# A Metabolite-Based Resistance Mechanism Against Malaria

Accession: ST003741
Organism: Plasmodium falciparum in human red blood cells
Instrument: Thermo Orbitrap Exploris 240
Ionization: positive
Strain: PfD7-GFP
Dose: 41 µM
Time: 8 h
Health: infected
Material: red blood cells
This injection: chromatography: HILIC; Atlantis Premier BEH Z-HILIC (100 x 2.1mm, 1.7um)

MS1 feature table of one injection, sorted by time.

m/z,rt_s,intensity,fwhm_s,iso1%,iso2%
93.4821,950,3.3e5,66,-,-
798.4210,950,3.2e5,19,-,-
838.5548,950,3.1e5,6,131,-
890.2345,950,3.0e5,8,-,-
98.9679,950,3.0e5,13,-,-
882.4098,950,2.9e5,22,-,-
836.8327,950,2.7e5,5,102,-
896.2915,950,2.7e5,71,-,-
792.4730,950,2.6e5,7,-,-
308.0907,950,2.6e5,11,-,-
890.2938,950,2.6e5,28,-,-
779.7909,950,2.5e5,40,-,-
98.9744,950,2.3e5,44,-,-
93.5007,950,2.1e5,67,-,-
754.9986,950,1.9e5,9,-,-
721.0957,951,4.8e5,9,114,-
893.9972,951,4.8e5,13,-,-
228.1954,951,4.4e5,169,-,-
857.5689,951,3.9e5,19,-,-
888.9402,951,3.8e5,9,-,-
857.2672,951,3.8e5,27,-,-
758.4012,951,3.5e5,19,-,-
886.4097,951,3.4e5,7,-,-
890.1164,951,3.4e5,16,-,-
93.4883,951,3.2e5,68,-,-
885.7418,951,2.9e5,28,-,-
858.2817,951,2.8e5,25,-,-
794.9992,951,2.6e5,17,-,-
721.5256,951,2.6e5,23,-,-
836.2751,951,2.5e5,15,-,-
88.5796,951,2.0e5,62,-,-
188.1277,951,1.9e5,163,-,-
793.3137,951,1.8e5,10,-,-
887.8231,951,1.7e5,19,-,-
890.0577,952,4.5e5,12,-,-
887.4086,952,4.1e5,6,-,-
857.6696,952,3.8e5,19,79,-
798.9456,952,3.7e5,22,-,-
893.8190,952,2.9e5,36,-,-
839.0217,952,1.9e5,17,-,-
796.6305,952,1.7e5,14,-,-
888.1149,953,5.5e5,6,-,-
889.9988,953,4.9e5,14,-,-
838.1646,953,4.7e5,21,-,-
796.6835,953,3.9e5,15,65,-
721.5736,953,3.6e5,19,-,-
838.3308,953,3.5e5,16,-,-
839.2222,953,3.1e5,30,96,-
887.2314,953,2.8e5,8,-,-
760.0481,953,2.6e5,13,-,-
794.4722,953,2.5e5,21,-,-
836.9962,953,2.1e5,19,-,-
714.5584,953,2.0e5,9,-,-
888.5270,953,1.7e5,16,-,-
835.2197,953,1.3e5,12,-,-
759.6517,954,4.9e5,4,-,-
891.5861,954,4.1e5,17,-,-
888.0562,954,3.6e5,17,-,-
93.4760,954,3.3e5,69,-,-
840.7769,954,3.2e5,28,-,-
93.4698,954,2.7e5,67,-,-
795.0515,954,2.1e5,22,-,-
93.4636,954,2.1e5,73,-,-
88.5504,954,1.6e5,75,-,-
893.1163,955,5.4e5,8,-,-
797.8418,955,5.2e5,10,-,-
891.6474,955,4.7e5,21,-,-
839.6648,955,4.5e5,12,-,-
894.3495,955,4.0e5,17,-,-
794.1547,955,3.8e5,16,56,-
887.6433,955,3.4e5,12,-,-
795.4198,955,3.4e5,10,-,-
896.7615,955,3.2e5,17,-,-
850.1684,955,3.0e5,32,115,-
172.1329,955,3.0e5,198,-,-
723.3831,955,3.0e5,12,-,-
796.5260,955,2.8e5,12,-,-
858.2262,955,2.7e5,20,-,-
795.5255,955,2.7e5,11,-,-
882.4639,955,2.6e5,5,-,-
837.1059,955,2.6e5,8,92,-
844.8876,955,2.2e5,11,-,-
886.6383,955,2.0e5,6,-,-
889.1748,955,1.9e5,14,-,-
799.0522,956,5.5e5,13,-,-
723.3352,956,5.4e5,15,-,-
794.7895,956,4.5e5,16,-,-
794.9466,956,4.1e5,6,75,-
896.5264,956,3.4e5,15,-,-
779.4267,956,3.3e5,31,-,-
893.9363,956,2.9e5,41,-,-
802.4198,956,2.9e5,11,-,-
857.1675,956,2.7e5,63,-,-
893.5878,956,2.7e5,11,-,-
858.4508,956,2.5e5,5,-,-
895.5243,956,2.5e5,9,-,-
847.0548,956,1.6e5,13,-,-
892.7613,957,2.8e5,23,-,-
756.4995,957,2.7e5,15,-,-
840.7217,958,4.1e5,29,-,-
